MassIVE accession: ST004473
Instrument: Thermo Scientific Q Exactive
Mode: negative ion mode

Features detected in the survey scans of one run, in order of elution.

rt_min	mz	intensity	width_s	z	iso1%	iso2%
18.02	333.066	3.6e4	17	-	-	-
18.03	96.960	2.0e5	13	-	-	-
18.03	228.105	1.3e5	19	-	-	-
18.03	155.065	1.1e5	3	-	-	-
18.03	277.090	9.7e4	17	-	-	-
18.03	235.079	8.5e4	17	-	-	-
18.04	230.076	2.2e5	18	-	-	-
18.04	95.010	1.3e5	16	-	-	-
18.04	256.111	8.1e4	18	-	-	-
18.04	337.111	6.7e4	17	-	-	-
18.05	185.091	3.6e5	18	-	-	-
18.05	145.155	2.5e5	4	-	-	-
18.05	229.081	2.0e5	19	-	-	-
18.05	239.040	9.2e4	17	-	-	-
18.05	91.030	7.2e4	4	-	-	-
18.05	96.985	6.9e4	9	-	-	-
18.05	145.052	5.0e4	2	-	-	-
18.05	141.067	3.9e4	19	-	-	-
18.05	107.044	3.8e4	9	-	-	-
18.06	131.035	7.8e4	12	-	-	-
18.07	313.186	9.9e4	17	-	-	-
18.07	154.940	6.2e4	33	-	-	-
18.07	143.083	3.9e4	13	-	-	-
18.08	265.057	4.1e5	23	-	-	-
18.08	173.031	1.7e5	11	-	-	-
18.08	257.087	4.7e4	20	-	-	-
18.08	369.042	3.8e4	25	-	-	-
18.09	178.060	3.5e5	20	-	-	-
18.09	132.086	2.2e5	25	1	10	-
18.09	155.065	1.2e5	3	-	-	-
18.09	347.061	8.7e4	22	-	-	-
18.10	146.095	1.8e5	20	-	-	-
18.12	156.078	3.6e5	25	1	9	-
18.12	91.030	7.7e4	6	-	-	-
18.12	114.056	4.5e4	28	-	-	-
18.13	174.101	2.0e5	24	-	-	-
18.13	146.104	4.6e4	18	-	-	-
18.14	145.154	2.9e5	10	-	-	-
18.14	341.192	8.5e4	18	-	-	-
18.14	93.046	8.1e4	29	-	-	-
18.14	385.016	5.0e4	35	-	-	-
18.14	110.072	4.6e4	18	-	-	-
18.15	271.082	2.5e5	26	-	-	-
18.15	243.075	1.0e5	26	-	-	-
18.15	347.216	4.2e4	17	-	-	-
18.16	96.985	7.4e4	5	-	-	-
18.16	147.105	4.9e4	18	-	-	-
18.17	141.071	3.5e5	3	-	-	-
18.17	147.102	9.0e4	21	-	-	-
18.17	131.036	6.4e4	7	-	-	-
18.17	217.058	6.1e4	26	-	-	-
18.20	140.964	3.6e5	7	-	-	-
18.20	145.042	2.9e5	11	-	-	-
18.20	154.941	5.2e4	6	-	-	-
18.20	254.961	4.1e4	10	-	-	-
18.21	241.086	1.2e5	26	-	-	-
18.21	391.041	3.6e4	29	-	-	-
18.22	293.064	2.5e5	25	-	-	-
18.23	96.939	2.8e5	5	-	-	-
18.23	173.178	1.4e5	6	-	-	-
18.23	95.010	1.3e5	4	-	-	-
18.23	173.033	1.2e5	9	-	-	-
18.23	91.030	6.8e4	4	-	-	-
18.23	375.067	4.7e4	27	-	-	-
18.24	141.070	3.7e5	9	-	-	-
18.26	98.974	1.4e5	2	-	-	-
18.28	96.939	2.9e5	12	-	-	-
18.28	94.951	1.2e5	5	-	-	-
18.28	78.936	9.2e4	5	-	-	-
18.29	186.125	2.7e5	19	1	8	-
18.30	97.000	2.9e5	20	-	-	-
18.30	78.981	9.6e4	40	-	-	-
18.32	96.985	6.2e4	5	-	-	-
18.35	96.960	1.9e5	19	-	-	-
18.35	155.065	9.0e4	7	-	-	-
18.35	91.030	6.8e4	8	-	-	-
18.38	141.071	2.7e5	9	-	-	-
18.40	145.043	1.3e5	11	-	-	-
18.41	98.974	1.6e5	10	-	-	-
18.41	99.038	3.8e4	11	-	-	-
18.42	97.000	2.6e5	8	-	-	-
18.42	91.030	8.4e4	4	-	-	-
18.44	96.960	1.8e5	2	-	-	-
18.45	96.939	2.8e5	6	-	-	-
18.45	140.964	2.5e5	13	-	-	-
18.45	94.951	1.3e5	8	-	-	-
18.45	78.937	9.0e4	8	-	-	-
18.45	155.066	7.1e4	10	-	-	-
18.45	154.940	5.8e4	14	-	-	-
18.47	97.000	2.9e5	5	-	-	-
18.47	141.070	2.3e5	7	-	-	-
18.47	96.960	1.8e5	7	-	-	-
18.47	145.154	9.4e4	11	-	-	-
18.47	173.177	6.2e4	11	-	-	-
18.48	98.974	1.6e5	10	-	-	-
18.49	94.951	1.1e5	12	-	-	-
18.49	173.032	5.1e4	9	-	-	-
18.50	145.043	8.1e4	5	-	-	-
18.53	91.030	8.3e4	2	-	-	-
18.53	96.985	7.5e4	11	-	-	-
18.54	95.010	1.3e5	16	-	-	-
18.54	78.981	9.2e4	15	-	-	-
18.55	96.960	1.7e5	2	-	-	-
18.56	78.937	8.2e4	9	-	-	-
18.57	278.001	1.1e5	45	-	-	-
18.60	97.000	2.8e5	13	-	-	-
18.61	247.990	5.2e4	38	-	-	-
18.63	96.985	6.8e4	6	-	-	-
18.63	145.043	6.4e4	21	-	-	-
18.65	98.974	1.6e5	10	-	-	-
18.65	91.030	9.3e4	8	-	-	-
18.68	96.985	6.9e4	5	-	-	-
18.74	107.044	3.7e4	16	-	-	-
18.75	98.974	1.5e5	10	-	-	-
18.75	91.030	1.2e5	5	-	-	-
18.76	96.985	6.6e4	3	-	-	-
18.79	78.936	8.4e4	6	-	-	-
18.83	96.960	1.9e5	17	-	-	-
18.93	91.030	1.4e5	11	-	-	-
18.94	98.974	1.2e5	3	-	-	-
